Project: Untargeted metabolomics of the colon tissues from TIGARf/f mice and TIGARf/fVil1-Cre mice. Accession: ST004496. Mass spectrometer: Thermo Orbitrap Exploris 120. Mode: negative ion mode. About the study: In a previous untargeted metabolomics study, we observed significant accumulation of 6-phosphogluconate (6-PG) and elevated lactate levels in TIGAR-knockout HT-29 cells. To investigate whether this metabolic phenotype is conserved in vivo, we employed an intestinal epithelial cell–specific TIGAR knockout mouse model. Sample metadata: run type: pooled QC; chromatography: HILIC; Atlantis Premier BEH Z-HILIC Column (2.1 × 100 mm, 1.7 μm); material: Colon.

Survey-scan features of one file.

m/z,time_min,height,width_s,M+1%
149.0608,0.81,1.7e7,14,11
183.0663,1.00,3.8e7,8,10
261.0075,1.00,6.2e6,4,10
212.0023,1.01,6.3e6,3,8
134.0473,1.07,6.6e6,2,-
134.0472,1.09,1.4e7,2,-
134.0472,1.12,1.5e7,5,6
183.0663,1.15,5.2e6,2,-
135.0313,1.28,3.0e7,1,3
126.9051,1.31,1.4e7,2,-
135.0313,1.31,7.1e7,2,-
194.0129,1.33,9.7e6,12,-
306.0580,1.33,9.5e6,12,11
135.0313,1.37,8.7e7,3,-
401.0823,1.38,5.0e6,10,-
487.1317,1.39,5.6e6,4,23
135.0313,1.39,1.0e8,3,6
243.0622,1.39,8.9e7,10,10
200.0565,1.39,1.2e7,12,-
279.0390,1.39,1.2e7,12,9
110.9758,1.41,9.0e6,3,1
135.0313,1.42,9.1e7,2,-
87.0452,1.44,7.9e6,3,5
117.0558,1.44,5.2e6,2,-
293.0518,1.45,6.9e6,10,12
87.0452,1.46,7.0e6,2,-
117.0558,1.46,5.6e6,2,6
117.0558,1.48,5.1e6,3,-
87.0452,1.49,5.2e6,5,-
146.9660,1.53,5.5e6,6,-
243.8993,1.54,2.9e7,4,0
198.9043,1.54,1.9e7,4,0
244.8972,1.54,1.7e7,4,3
87.0451,1.61,5.1e6,2,-
87.0451,1.63,5.2e6,6,-
136.0074,1.70,6.9e6,1,-
163.0183,1.73,2.3e7,9,-
136.0074,1.73,1.8e7,1,-
136.0074,1.82,1.8e7,4,3
151.0262,1.84,6.9e7,14,6
87.0087,1.88,5.0e6,1,-
268.0768,1.96,8.7e6,11,8
267.0734,1.97,8.0e7,11,-
673.4101,1.97,8.6e6,9,38
557.1362,1.97,5.2e6,7,22
130.0874,2.11,1.6e7,1,-
103.0401,2.13,6.7e6,2,5
103.0401,2.14,6.9e6,4,5
164.0717,2.15,2.4e7,10,10
130.0874,2.16,3.2e7,3,-
130.0874,2.20,3.9e7,2,-
130.0874,2.25,5.4e7,1,-
132.0125,2.27,6.3e6,1,-
130.0874,2.28,6.1e7,5,7
132.0125,2.31,1.0e7,2,-
166.0179,2.32,8.8e7,3,0
335.1156,2.32,1.7e7,3,13
132.0125,2.34,2.0e7,1,-
132.0125,2.38,2.2e7,3,5
366.2063,2.38,7.1e6,5,17
212.0904,2.40,5.6e6,4,9
130.0874,2.41,6.1e7,2,6
130.0874,2.42,5.9e7,4,-
364.2811,2.42,1.2e7,4,19
283.1639,2.43,8.2e6,5,14
129.0194,2.44,8.6e6,1,-
178.0179,2.44,8.3e6,4,6
129.0194,2.47,2.3e7,2,-
191.0197,2.47,9.3e6,7,7
129.0194,2.49,2.1e7,3,6
254.9816,2.49,1.3e7,5,7
203.0826,2.49,1.0e7,9,12
152.0023,2.61,5.2e7,6,4
148.0438,2.61,5.2e6,4,7
89.0244,2.62,3.4e7,1,-
222.0983,2.62,7.6e6,4,8
282.0844,2.63,5.5e6,8,13
89.0244,2.64,2.0e8,1,3
89.0244,2.66,3.6e8,1,-
188.0453,2.66,1.4e7,2,-
89.0244,2.68,6.1e8,1,0
202.0788,2.68,5.5e6,8,-
201.0576,2.68,5.3e6,5,-
89.0244,2.69,5.7e8,1,0
89.0244,2.70,5.7e8,2,-
249.0787,2.70,1.0e7,6,9
221.0123,2.70,1.2e7,6,8
187.0419,2.71,3.2e8,7,7
115.0207,2.71,6.1e6,3,-
186.0456,2.71,8.4e7,7,6
89.0244,2.72,6.0e8,1,-
88.0404,2.73,6.8e6,1,7
89.0244,2.73,6.7e8,1,-
218.1034,2.73,3.9e7,4,-
201.0381,2.73,1.1e7,9,-
103.0401,2.74,8.5e6,7,7
87.0088,2.74,5.1e6,2,-
89.0244,2.75,7.0e8,1,0
90.0277,2.75,2.2e7,8,-
201.0576,2.75,6.6e6,3,11
187.0442,2.75,5.1e6,1,17
187.0483,2.75,5.1e6,2,17
89.0244,2.75,5.4e8,1,0
103.0401,2.75,8.5e6,4,7
188.0453,2.76,1.4e7,2,4
201.0576,2.76,5.9e6,4,-
89.0244,2.76,6.3e8,2,-
218.1034,2.76,2.1e7,2,-
89.0244,2.78,3.0e8,2,-
89.0244,2.80,1.5e8,2,-
89.0244,2.81,1.2e8,1,3
89.0244,2.82,1.1e8,1,4
201.0576,2.83,6.3e6,3,8
89.0244,2.84,9.5e7,2,-
103.0401,2.84,7.3e6,3,-
103.0401,2.87,5.2e6,2,-
116.0717,2.89,6.5e6,1,-
89.0244,2.89,6.5e7,2,-
160.0615,2.89,8.9e6,4,8
119.0350,2.91,5.1e6,3,-
89.0244,2.91,6.3e7,4,3
116.0717,2.91,1.6e7,2,-
300.0395,2.94,8.9e6,3,9
89.0244,2.94,4.1e7,1,4
89.0244,2.94,4.1e7,1,4
89.0244,2.95,4.4e7,2,-
89.0244,2.96,3.6e7,1,-
129.0194,3.00,9.8e6,1,7
206.0459,3.01,1.0e7,2,11
189.0404,3.02,6.2e7,2,8
129.0194,3.02,1.5e7,2,-
116.0717,3.03,4.3e7,5,6
116.0717,3.04,4.4e7,3,6
89.0244,3.04,2.3e7,3,3
87.0451,3.04,1.5e7,2,5
114.0561,3.05,1.2e7,1,-
139.9846,3.06,8.1e6,4,3
89.0244,3.07,2.0e7,5,-
103.0401,3.07,5.8e6,2,5
114.0561,3.08,2.8e7,2,0
114.0561,3.12,3.6e7,2,5
89.0244,3.15,1.4e7,2,-
162.0560,3.16,6.0e6,2,10
206.0459,3.17,1.6e7,4,11
134.8947,3.20,1.4e7,6,-
371.1361,3.21,1.9e7,3,13
285.0616,3.21,1.6e7,2,13
279.0893,3.21,1.3e7,3,10
89.0244,3.22,2.3e7,2,-
226.9964,3.22,6.4e6,6,7
110.9758,3.22,5.3e6,2,-
217.0484,3.22,1.2e8,8,0
350.1087,3.22,6.8e7,3,15
181.0718,3.22,3.8e7,8,7
87.0087,3.22,2.0e7,3,4
129.0194,3.22,1.7e7,3,5
218.0518,3.22,8.4e6,8,20
254.0340,3.22,7.7e6,5,9
126.0197,3.22,6.3e6,5,-
189.0405,3.23,4.9e7,3,7
300.0395,3.23,6.4e6,6,-
80.9652,3.23,2.5e7,2,-
128.0353,3.24,3.1e7,1,-
134.8947,3.24,1.0e7,2,-
284.0491,3.24,6.2e6,12,-
322.1144,3.24,5.7e6,3,14
94.9251,3.24,5.1e6,2,-
217.0829,3.24,3.9e7,3,10
114.0561,3.24,1.0e7,3,-
165.0339,3.25,2.1e7,3,5
215.0328,3.25,1.6e7,5,7
129.0194,3.25,1.6e7,2,-
167.0211,3.25,1.3e7,3,5
89.0244,3.25,3.0e7,2,-
94.9251,3.26,5.9e6,5,-
239.0772,3.26,5.4e6,11,-
82.0298,3.26,5.3e6,8,-
128.0353,3.26,9.3e7,2,5
163.8403,3.26,2.5e7,9,-
162.8425,3.26,1.0e7,19,-
164.8395,3.26,8.7e6,6,-
167.8344,3.26,8.2e6,3,-
92.9280,3.26,8.1e6,3,-
285.0455,3.27,2.3e7,12,6
180.0666,3.27,1.9e7,5,-
207.0682,3.27,1.2e7,7,-
89.0244,3.30,3.9e7,4,4
167.8344,3.31,6.4e6,3,-
302.0552,3.31,5.7e6,3,10
92.9280,3.31,7.6e6,2,-
132.8679,3.31,5.0e6,5,-
146.0459,3.32,9.5e6,3,5
89.0244,3.33,3.8e7,2,-
89.0244,3.35,3.9e7,2,-
92.9280,3.36,5.9e6,2,-
167.8344,3.36,5.2e6,1,-
128.0354,3.37,9.6e6,2,-
167.8344,3.37,5.7e6,1,-
285.0616,3.37,6.0e6,4,15
89.0244,3.39,3.8e7,5,4
80.9652,3.39,5.4e6,4,-
254.0340,3.40,6.7e6,4,8
128.0353,3.40,1.4e7,2,9
128.0353,3.43,3.5e7,2,6
167.8345,3.44,8.4e6,1,-
92.9280,3.44,7.8e6,2,-
89.0244,3.44,3.1e7,3,-
185.0220,3.44,6.5e6,1,-
167.8344,3.45,1.1e7,1,-
94.9251,3.45,5.5e6,4,-
165.8373,3.45,3.4e7,11,-
163.8403,3.45,3.4e7,11,-
162.0772,3.45,3.2e7,2,7
217.0830,3.45,1.6e7,4,8
167.0210,3.45,5.9e6,3,6
185.0220,3.46,1.2e7,2,6
129.0194,3.46,6.4e6,9,-
80.9652,3.46,1.2e7,2,-
111.0200,3.48,1.3e7,1,-
89.0244,3.49,3.1e7,2,-
187.0724,3.49,1.7e7,4,7
164.8395,3.50,7.7e6,11,-
111.0200,3.53,4.9e7,2,4
287.0521,3.53,2.3e7,4,11
162.0772,3.53,4.4e7,5,6
275.0540,3.53,1.9e7,10,10
215.0328,3.53,1.7e7,3,7
103.0037,3.53,1.6e7,1,-
167.8344,3.53,1.1e7,5,-
239.0772,3.53,1.1e7,9,11
92.9280,3.53,8.2e6,4,-
149.0455,3.53,5.9e6,2,6
94.9251,3.53,5.5e6,4,-
89.0244,3.54,3.7e7,3,-
146.0459,3.54,1.2e7,4,5
136.8917,3.54,5.4e6,6,-
103.0037,3.55,2.4e7,1,3
163.0248,3.55,1.2e7,2,6
129.0194,3.55,7.3e6,3,-
226.9964,3.55,6.5e6,2,7
302.0551,3.55,6.3e6,3,9
89.0244,3.56,3.2e7,1,-
89.0244,3.57,2.8e7,1,-
89.0244,3.58,3.0e7,1,-
89.0244,3.59,2.6e7,3,3
89.0244,3.65,2.1e7,2,-
89.0244,3.66,2.3e7,4,-
141.0170,3.67,6.4e6,6,-
156.9908,3.68,2.4e7,1,12
158.9889,3.69,5.8e6,1,-
156.9908,3.70,1.1e8,2,-
157.9942,3.73,7.2e6,2,-
158.9889,3.73,1.2e7,2,-
158.9889,3.75,1.5e7,2,-
746.8510,3.76,1.7e7,5,19
353.9476,3.76,1.0e7,6,-
647.8792,3.76,9.2e6,5,-
354.9424,3.77,2.5e7,6,10
842.8296,3.77,1.9e7,5,-
940.8064,3.77,9.0e6,5,24
156.9908,3.78,2.0e8,6,5
352.9442,3.78,1.2e8,6,-
450.9215,3.78,8.4e7,5,12
646.8757,3.78,5.6e7,5,-
548.8988,3.78,4.9e7,5,14
254.9679,3.78,4.5e7,6,7
744.8529,3.78,3.4e7,5,18
648.8738,3.78,2.5e7,5,17
844.8279,3.78,1.3e7,4,21
167.0210,3.85,7.6e6,3,6
141.0169,3.86,7.4e6,4,5
141.0170,3.88,8.0e6,3,-
124.0074,3.89,5.6e6,1,-
88.0404,3.91,7.8e6,1,-
286.9779,3.94,2.1e7,6,5
179.0561,3.94,7.5e7,4,7
103.0037,3.94,7.7e6,2,5
165.0404,3.95,9.8e6,3,-
103.0037,3.96,7.6e6,4,-
124.0074,3.97,4.6e8,2,-
145.0143,3.98,8.8e6,4,-
165.0405,3.98,8.6e6,2,-
124.0074,3.99,5.0e8,2,2
88.0404,3.99,4.2e7,4,-
79.9573,3.99,1.4e7,4,-
124.0074,4.00,4.3e8,2,-
135.0299,4.01,1.8e7,4,5
167.0210,4.02,6.0e7,2,6
89.0244,4.02,5.3e6,4,-
88.0404,4.03,5.6e7,1,4
124.0074,4.05,6.5e8,2,-
135.0300,4.05,6.5e6,1,-
249.0220,4.06,2.9e7,4,5
79.9573,4.06,2.1e7,4,-
499.0511,4.06,1.7e7,3,8
374.0362,4.06,9.4e6,3,7
125.0068,4.06,5.6e6,8,5
124.0074,4.06,6.7e8,2,2
88.0404,4.06,8.5e7,2,4
202.0788,4.06,5.7e6,5,-
112.0517,4.06,5.4e6,2,-
88.0404,4.08,9.0e7,1,3
125.0109,4.08,1.3e7,2,-
145.0143,4.08,2.9e7,2,6
71.0139,4.08,5.8e6,2,-
118.0510,4.09,1.7e7,1,-
165.0404,4.10,4.9e7,2,6
179.0561,4.10,1.7e7,4,-
135.0299,4.10,1.4e7,2,5
74.0247,4.10,1.3e7,1,2
112.0517,4.10,8.6e6,4,-
89.0244,4.10,6.1e6,2,5
88.0404,4.10,8.3e7,2,-
271.0040,4.10,2.1e7,1,5
259.0911,4.11,8.4e7,1,10
265.0476,4.11,5.3e7,1,6
141.0169,4.11,1.8e7,1,-
229.0806,4.11,1.6e7,1,-
271.1024,4.11,1.1e7,1,8
203.0286,4.11,6.2e6,1,-
277.0588,4.11,5.8e6,1,7
206.0104,4.12,7.9e6,1,5
142.0202,4.12,5.9e6,1,-
118.0510,4.12,3.7e7,3,-
200.0540,4.12,2.8e7,2,7
446.0629,4.12,1.0e7,2,17
364.0596,4.12,8.1e6,2,11
170.0435,4.12,6.1e6,2,6
282.0571,4.12,5.2e6,2,11
528.0662,4.13,9.1e6,2,17
692.0724,4.13,6.0e6,2,25
567.0062,4.13,5.8e6,14,-
610.0692,4.13,7.3e6,3,20
112.0517,4.13,6.8e6,11,-
731.0123,4.13,5.2e6,13,22
79.4492,4.14,5.6e6,1,-
141.0169,4.14,3.3e8,2,4
716.0417,4.15,2.3e7,8,-
553.0370,4.15,7.3e6,8,-
70.3376,4.15,6.6e6,2,-
1043.0500,4.15,5.5e6,7,35
880.0477,4.15,6.2e6,6,-
141.0169,4.16,3.5e8,3,5
190.0155,4.16,8.2e6,1,-
387.0256,4.16,2.1e8,9,12
551.0321,4.16,1.7e8,9,16
633.0352,4.16,1.4e8,8,18
715.0383,4.16,1.1e8,8,-
797.0414,4.16,4.5e7,7,25
879.0443,4.16,2.5e7,7,-
961.0470,4.16,1.6e7,7,-
108.0125,4.16,1.0e7,2,-
70.3376,4.16,6.9e6,5,-
717.0434,4.16,5.9e6,7,24
79.4492,4.16,5.6e6,4,-
305.0231,4.17,2.3e8,10,9
223.0200,4.17,1.2e8,8,7
202.0788,4.17,9.6e6,9,-
135.0299,4.17,5.6e6,5,-
203.0866,4.17,5.5e6,9,-
469.0289,4.18,1.6e8,9,13
88.0404,4.21,6.7e6,2,-
108.0125,4.24,2.9e7,2,3
88.0404,4.24,6.6e6,3,4
141.0169,4.24,3.1e8,3,-
272.0186,4.24,6.4e6,4,9
190.0155,4.24,2.6e7,3,4
436.0244,4.24,1.7e7,4,11
600.0309,4.24,1.6e7,4,17
518.0276,4.24,1.5e7,4,14
354.0211,4.24,1.5e7,4,9
682.0338,4.24,1.3e7,5,-
764.0368,4.24,1.0e7,5,22
108.0125,4.26,2.1e7,1,-
241.0929,4.27,5.9e6,4,12
142.0203,4.28,1.1e7,4,-
108.0125,4.28,6.2e6,2,-
321.0827,4.28,7.6e6,3,14
649.0092,4.28,6.1e6,13,-
88.0404,4.29,6.6e6,5,-
141.0169,4.31,1.6e8,2,-
88.0404,4.34,6.4e6,6,4
141.0169,4.36,4.6e7,1,-
175.0248,4.36,3.0e7,1,-
115.0037,4.36,1.1e7,1,7
145.0619,4.37,5.1e6,1,-
74.0247,4.37,1.2e7,2,-
176.0281,4.38,8.6e6,2,-
321.0827,4.38,2.4e7,3,14
175.0247,4.39,2.0e8,2,-
145.0619,4.39,2.9e7,1,6
87.0087,4.39,6.9e6,2,-
74.0247,4.40,1.7e7,2,-
74.0248,4.41,1.6e7,2,-
179.0561,4.42,6.9e6,4,-
230.0394,4.42,6.3e6,3,7
165.0404,4.42,5.6e6,2,-
175.0248,4.42,1.8e8,2,-
313.1130,4.42,1.8e7,4,-
87.0087,4.44,7.5e6,2,-
